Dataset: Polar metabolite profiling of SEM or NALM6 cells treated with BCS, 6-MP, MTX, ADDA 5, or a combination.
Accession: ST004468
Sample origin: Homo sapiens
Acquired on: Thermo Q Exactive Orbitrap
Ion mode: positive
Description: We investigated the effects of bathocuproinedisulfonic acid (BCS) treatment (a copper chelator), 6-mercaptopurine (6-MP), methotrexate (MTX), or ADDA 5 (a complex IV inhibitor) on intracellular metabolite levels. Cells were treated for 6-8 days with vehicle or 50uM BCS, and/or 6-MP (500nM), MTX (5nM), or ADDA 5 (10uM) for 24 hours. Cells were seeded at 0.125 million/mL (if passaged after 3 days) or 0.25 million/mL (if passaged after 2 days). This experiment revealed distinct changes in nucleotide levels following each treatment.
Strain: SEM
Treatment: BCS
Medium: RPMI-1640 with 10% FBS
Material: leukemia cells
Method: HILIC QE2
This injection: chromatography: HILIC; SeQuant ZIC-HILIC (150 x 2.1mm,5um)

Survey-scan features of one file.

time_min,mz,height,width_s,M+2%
11.97,465.034,2.1e5,13,-
11.97,115.039,2.1e5,39,-
11.97,395.093,2.0e5,21,-
11.97,705.939,1.4e5,31,-
12.00,706.225,1.8e5,42,-
12.00,265.066,1.4e5,15,-
12.02,618.198,2.2e5,24,-
12.02,590.089,2.0e5,13,-
12.02,236.051,1.4e5,12,-
12.05,126.055,1.2e6,37,-
12.05,388.048,9.5e5,18,-
12.05,248.076,4.0e5,16,-
12.05,253.103,3.9e5,61,-
12.05,203.150,1.4e5,21,-
12.07,344.059,3.4e5,19,-
12.07,454.097,3.0e5,13,-
12.10,245.077,3.1e5,13,-
12.15,144.066,9.8e5,42,-
12.15,249.072,4.1e5,12,-
12.15,706.368,1.5e5,42,-
12.17,428.083,1.5e5,23,-
12.20,613.125,2.3e5,21,-
12.20,475.083,1.8e5,39,-
12.22,716.982,1.8e5,15,-
12.22,97.029,1.3e5,20,-
12.25,502.002,1.2e6,15,4
12.25,506.945,1.2e6,15,16
12.25,547.972,8.7e5,17,15
12.25,444.031,6.9e5,36,-
12.25,523.972,2.4e5,18,-
12.30,528.940,1.6e5,18,-
12.30,618.323,1.4e5,54,-
12.32,319.066,4.5e5,107,-
12.32,506.959,3.8e5,20,-
12.35,320.061,9.7e5,14,-
12.35,384.077,4.9e5,32,27
12.37,176.995,2.4e5,15,-
12.37,292.982,2.0e5,14,-
12.37,301.066,1.6e5,20,-
12.37,310.008,1.6e5,15,-
12.37,389.032,1.5e5,20,-
12.40,417.970,1.7e5,18,-
12.40,305.061,1.6e5,15,-
12.40,356.082,1.3e5,17,-
12.42,621.443,2.2e5,57,-
12.42,245.040,1.7e5,14,-
12.45,396.077,2.4e5,33,-
12.47,362.985,2.3e5,20,-
12.50,363.067,1.2e6,14,-
12.50,322.992,5.4e5,23,-
12.50,606.085,2.9e5,14,-
12.52,362.083,3.7e5,15,-
12.52,341.003,1.8e5,23,-
12.57,483.992,1.5e6,18,4
12.57,505.960,6.2e5,20,-
12.57,461.104,1.8e5,17,-
12.60,621.318,2.2e5,65,-
12.60,505.974,1.4e5,11,-
12.65,361.040,5.9e5,20,-
12.65,383.022,3.0e5,17,-
12.65,621.192,1.8e5,29,-
12.67,337.076,2.4e5,105,-
12.67,378.066,1.9e5,33,-
12.70,710.077,5.0e5,41,-
12.70,709.934,4.7e5,59,-
12.70,710.220,3.4e5,47,-
12.72,148.061,1.5e6,15,-
12.72,344.049,8.5e5,13,8
12.72,289.066,5.5e5,12,-
12.72,288.082,5.0e5,12,-
12.72,611.178,4.5e5,10,-
12.72,709.791,4.4e5,44,-
12.72,245.077,4.3e5,12,-
12.72,136.039,2.8e5,13,-
12.72,185.056,2.8e5,15,-
12.72,621.568,2.4e5,23,-
12.72,248.040,2.3e5,16,-
12.72,88.039,2.0e5,10,-
12.72,448.024,2.0e5,15,-
12.72,350.057,1.7e5,13,-
12.72,270.072,1.5e5,12,-
12.75,159.040,5.0e5,13,-
12.75,369.249,1.7e5,26,-
12.75,197.056,1.5e5,12,-
12.75,485.172,1.4e5,13,-
12.77,828.089,3.7e5,22,-
12.77,993.707,2.1e5,29,-
12.77,189.160,1.7e5,18,-
12.80,827.922,2.4e5,22,-
12.80,993.305,1.6e5,29,-
12.80,403.061,1.5e5,13,-
12.80,392.082,1.5e5,18,-
12.82,828.423,2.2e5,24,-
12.82,709.647,1.6e5,35,-
12.85,402.087,4.7e5,17,-
12.85,993.506,1.7e5,41,-
12.87,424.102,6.2e5,12,-
12.87,407.043,4.8e5,17,-
12.87,243.965,4.3e5,18,-
12.87,480.098,4.2e5,17,-
12.87,710.363,2.5e5,32,-
12.90,463.071,2.5e5,20,-
12.92,333.093,6.4e5,14,-
12.92,485.054,2.9e5,17,-
12.92,321.045,2.2e5,23,-
12.92,398.092,1.5e5,77,-
12.95,359.058,3.7e5,104,-
12.97,334.077,7.0e5,14,-
12.97,301.055,1.3e5,24,-
13.02,536.007,1.3e5,26,-
13.05,116.071,3.8e5,23,-
13.05,406.059,2.4e5,20,-
13.05,162.962,1.5e5,30,-
13.07,133.097,5.4e5,20,-
13.07,511.092,1.3e5,27,-
13.20,339.055,1.6e5,14,-
13.25,545.965,6.7e5,18,-
13.25,586.994,3.3e5,18,17
13.25,563.977,2.4e5,20,-
13.25,405.009,1.9e5,15,-
13.25,152.057,1.9e5,52,-
13.28,345.045,1.3e6,15,3
13.28,401.011,4.3e5,18,-
13.28,317.050,3.0e5,14,-
13.28,327.034,2.6e5,15,-
13.28,386.071,2.6e5,17,-
13.28,358.076,1.7e5,17,-
13.30,380.082,7.3e5,15,-
13.30,482.114,2.9e5,17,-
13.30,171.029,2.6e5,15,-
13.30,153.018,1.8e5,15,-
13.30,341.048,1.3e5,17,-
13.35,377.119,1.5e5,12,-
13.40,347.072,1.1e6,14,3
13.40,369.054,3.2e5,14,-
13.40,286.055,1.4e5,17,-
13.45,161.129,3.6e5,20,-
13.48,144.102,2.5e5,23,-
13.48,520.105,1.7e5,18,-
13.53,366.066,9.4e5,17,-
13.56,371.022,6.9e5,15,-
13.56,331.029,2.7e5,17,-
13.56,393.004,1.3e5,17,-
13.61,348.056,1.4e5,20,-
13.71,301.055,1.6e5,15,-
13.89,474.085,2.0e5,55,-
13.94,246.181,5.1e5,21,-
13.94,188.176,3.2e5,121,-
13.99,665.128,1.2e6,9,6
13.99,360.032,9.6e5,12,6
13.99,276.071,6.0e5,12,-
13.99,347.072,4.7e5,14,-
13.99,286.055,4.1e5,12,-
13.99,464.007,2.1e5,14,-
13.99,441.135,1.6e5,12,-
14.02,304.066,1.5e6,12,-
14.02,367.134,1.0e6,12,-
14.02,366.040,6.8e5,14,-
14.02,194.045,5.3e5,12,-
14.02,212.055,3.7e5,12,-
14.02,258.061,2.9e5,12,-
14.04,388.022,1.8e5,14,-
14.07,203.103,2.4e5,45,-
14.09,714.643,1.3e5,18,-
14.12,147.113,9.9e5,9,-
14.14,403.048,1.6e5,20,-
14.17,130.086,1.2e6,20,-
14.17,101.071,5.5e5,109,-
14.22,154.124,1.6e5,20,-
14.25,177.109,1.6e5,20,-
14.25,199.091,1.5e5,20,-
14.50,130.098,3.6e5,6,-
14.56,70.065,1.8e5,8,-
14.58,366.066,2.3e5,20,-
14.58,371.022,1.5e5,21,-
14.63,130.098,7.1e5,8,-
14.68,175.112,4.8e5,15,-
14.68,179.090,1.7e5,24,-
14.71,158.093,1.2e6,26,-
14.71,130.098,8.1e5,17,-
14.71,116.071,3.2e5,29,-
14.71,185.119,1.7e5,14,-
14.73,176.116,9.1e5,24,-
14.73,219.083,5.3e5,21,-
14.73,70.065,3.4e5,20,-
14.73,184.130,3.3e5,26,-
14.73,138.105,2.3e5,11,-
14.73,229.091,1.6e5,21,-
14.73,428.036,1.6e5,18,-
14.76,197.101,1.0e6,24,-
14.76,184.124,8.5e5,26,-
14.76,167.104,3.0e5,24,-
14.76,157.109,1.3e5,27,-
14.81,207.109,3.6e5,24,-
14.81,175.113,3.1e5,18,-
14.83,185.119,1.4e5,20,-
14.86,175.109,1.7e5,29,-
14.91,128.954,4.5e5,47,-
14.94,521.064,6.4e5,20,9
14.94,543.047,2.1e5,18,-
15.58,218.186,1.8e5,118,-
15.86,172.133,1.6e5,482,-
15.89,430.001,2.8e5,20,7
15.92,456.938,4.2e5,23,9
15.92,434.956,2.8e5,22,-
16.12,256.263,1.6e5,87,-
16.38,161.096,1.5e5,521,-
16.43,798.998,1.5e5,33,25
16.46,236.124,2.0e5,34,-
16.56,276.196,1.0e6,516,-
16.61,142.939,1.9e5,208,-
16.77,277.199,2.2e5,502,-
16.87,177.106,1.5e5,36,-
17.18,177.087,1.5e5,34,-
17.23,164.103,1.8e5,75,-
17.47,143.040,1.8e5,211,-
17.78,74.096,1.2e6,488,-
17.99,135.077,1.7e5,30,-
18.06,374.903,1.5e5,130,-
18.24,296.926,1.5e5,107,-
18.30,164.921,6.5e5,141,-
18.32,144.928,3.4e5,51,-
18.32,204.913,3.2e5,23,-
18.32,186.944,3.1e5,48,14
18.32,226.937,2.1e5,20,-
18.32,164.930,1.9e5,124,-
18.32,202.922,1.5e5,40,-
18.35,270.884,1.9e5,11,-
18.37,310.877,2.3e5,9,-
18.37,292.908,2.2e5,9,-
18.37,376.848,1.7e5,9,-
18.37,358.880,1.5e5,9,-
18.40,113.107,2.9e5,415,-
18.42,163.112,1.4e5,497,-
18.48,130.958,2.9e5,6,-
18.48,139.123,2.9e5,542,-
18.55,146.165,1.5e6,231,-
18.57,84.963,3.1e5,6,-
18.57,200.184,1.6e5,499,-
18.60,128.942,4.2e5,30,-
18.60,400.837,1.8e5,33,-
18.60,180.964,1.8e5,21,-
18.60,199.144,1.4e5,485,-
18.62,128.946,1.5e6,13,-
18.62,128.963,7.4e5,19,-
18.62,125.071,2.4e5,7,-
18.62,102.091,1.4e5,10,-
18.65,70.753,1.6e5,29,-
18.67,316.920,6.7e5,28,-
18.67,311.219,3.2e5,30,-
18.67,783.776,2.7e5,20,-
18.67,77.642,1.5e5,12,-
18.69,435.855,7.6e5,26,-
18.69,398.840,6.7e5,32,-
18.69,84.963,5.4e5,9,-
18.69,835.756,3.8e5,23,-
18.69,169.980,3.6e5,33,-
18.69,393.863,3.0e5,28,-
18.69,719.302,2.8e5,19,-
18.69,213.146,2.5e5,25,-
18.69,750.301,2.1e5,19,-
18.69,72.081,1.9e5,19,-
18.69,72.757,1.8e5,19,-
18.69,77.640,1.5e5,35,-
18.69,718.831,1.5e5,9,-
18.72,332.868,7.4e5,32,-
18.72,356.913,5.2e5,28,-
18.72,294.873,4.3e5,22,-
18.72,877.746,4.0e5,26,-
18.72,528.854,3.8e5,20,-
18.72,464.856,3.3e5,22,-
18.72,943.683,2.7e5,23,-
18.74,605.791,1.5e6,20,-
18.74,553.814,1.3e6,26,-
18.74,550.838,1.2e6,17,-
18.74,643.837,8.5e5,23,-
18.74,274.922,6.5e5,30,-
18.74,897.756,5.7e5,22,-
18.74,128.968,5.3e5,17,-
18.74,497.855,5.3e5,20,-
18.74,438.833,4.6e5,28,-
18.74,128.936,4.6e5,28,-
18.74,466.855,4.4e5,20,-
18.74,765.740,4.4e5,20,-
18.74,697.320,4.2e5,16,-
18.74,666.321,3.8e5,19,-
18.74,447.347,3.7e5,22,-
18.74,624.329,3.7e5,9,-
18.74,946.792,3.5e5,16,-
18.74,226.905,2.9e5,29,-
18.74,616.814,2.8e5,23,-
18.74,896.285,2.6e5,16,-
18.74,317.916,2.5e5,23,-
18.74,203.223,2.3e5,28,-
18.74,104.008,2.1e5,30,-
18.74,85.219,1.9e5,28,-
18.74,80.085,1.7e5,25,-
18.74,79.647,1.6e5,23,-
18.77,541.820,1.6e6,19,-
18.77,212.936,1.5e6,33,-
18.77,158.165,1.2e6,79,-
18.77,833.784,1.1e6,20,-
18.77,954.684,1.1e6,22,-
18.77,749.801,9.4e5,23,-
18.77,864.783,9.3e5,17,-
18.77,917.766,9.1e5,17,-
18.77,811.802,8.6e5,20,-
18.77,769.810,8.2e5,23,-
18.77,234.908,8.1e5,26,-
18.77,610.864,7.6e5,23,-
18.77,853.792,7.5e5,19,-
18.77,601.847,7.5e5,17,-
18.77,674.837,5.1e5,20,-
18.77,689.773,4.6e5,16,-
18.77,824.765,4.5e5,14,-
18.77,708.311,4.4e5,17,-
18.77,422.884,4.3e5,26,-
18.77,834.285,3.9e5,12,-
18.77,613.339,3.8e5,22,-
18.77,793.765,3.8e5,20,-
18.77,655.330,3.7e5,17,-
18.77,976.664,3.4e5,25,-
18.77,758.818,3.4e5,22,-
18.77,582.340,3.4e5,20,-
18.77,907.276,3.1e5,16,-
18.77,467.343,3.0e5,25,-
18.77,193.131,2.9e5,22,-
18.77,923.683,2.8e5,14,-
18.77,77.643,2.4e5,16,-
18.77,315.936,2.1e5,26,-
18.77,938.278,2.0e5,16,-
18.77,73.195,2.0e5,25,-
18.77,688.303,1.9e5,16,-
18.77,527.886,1.8e5,13,-
18.77,234.077,1.8e5,48,-
18.77,82.089,1.5e5,16,-
18.77,91.420,1.4e5,10,-
18.79,539.847,1.3e6,19,-
18.79,623.828,1.3e6,17,-
18.79,950.738,1.2e6,23,-
18.79,612.837,1.2e6,23,-
18.79,694.847,1.1e6,23,-
18.79,292.876,1.0e6,32,-
18.79,780.801,9.8e5,22,-
18.79,848.719,9.7e5,19,-
18.79,791.792,9.6e5,17,-
18.79,625.786,9.4e5,20,-
18.79,729.793,8.2e5,20,-
18.79,727.819,7.9e5,25,-
18.79,678.768,7.6e5,19,-
18.79,802.782,7.2e5,20,-
18.79,157.084,6.5e5,23,-
18.79,910.723,6.3e5,17,-
18.79,948.765,5.9e5,22,-
18.79,398.884,5.7e5,26,-
18.79,778.828,5.7e5,23,-
18.79,784.735,5.6e5,23,-
18.79,119.086,5.2e5,331,-
18.79,979.766,4.6e5,20,-
18.79,888.739,4.6e5,17,-
18.79,519.823,4.5e5,13,-
18.79,812.303,3.1e5,17,-
18.79,610.768,3.0e5,16,-
18.79,659.276,2.9e5,12,-
18.79,868.729,2.6e5,13,-
18.79,559.855,2.5e5,25,-
18.79,316.188,2.5e5,51,-
18.79,75.200,2.5e5,26,-
18.79,761.292,2.3e5,22,-
18.79,678.813,2.3e5,20,-
18.82,634.819,1.5e6,17,-
18.82,466.841,1.5e6,23,-
18.82,870.701,1.2e6,22,-
18.82,561.828,1.2e6,22,-
18.82,696.819,1.2e6,22,-
18.82,519.840,1.1e6,23,-
18.82,866.760,1.1e6,17,-
18.82,656.801,1.1e6,19,-
18.82,667.792,9.3e5,16,-
18.82,711.755,8.6e5,23,-
18.82,959.757,8.2e5,17,-
18.82,855.764,7.9e5,13,-
18.82,583.810,7.6e5,25,-
18.82,932.703,7.3e5,26,-
18.82,413.860,7.3e5,20,-
18.82,572.805,7.2e5,23,-
18.82,970.746,6.0e5,14,-
18.82,813.774,5.8e5,17,-
18.82,740.783,5.7e5,23,-
18.82,817.718,5.1e5,17,-
18.82,504.805,4.8e5,19,-
18.82,593.330,4.4e5,12,-
18.82,526.831,4.3e5,26,-
18.82,73.196,3.7e5,23,-
18.82,770.311,3.7e5,13,-
18.82,862.809,3.3e5,28,-
18.82,70.754,3.1e5,22,-
18.82,358.918,3.0e5,25,-
18.82,500.329,2.9e5,16,-
18.82,792.293,2.8e5,19,-
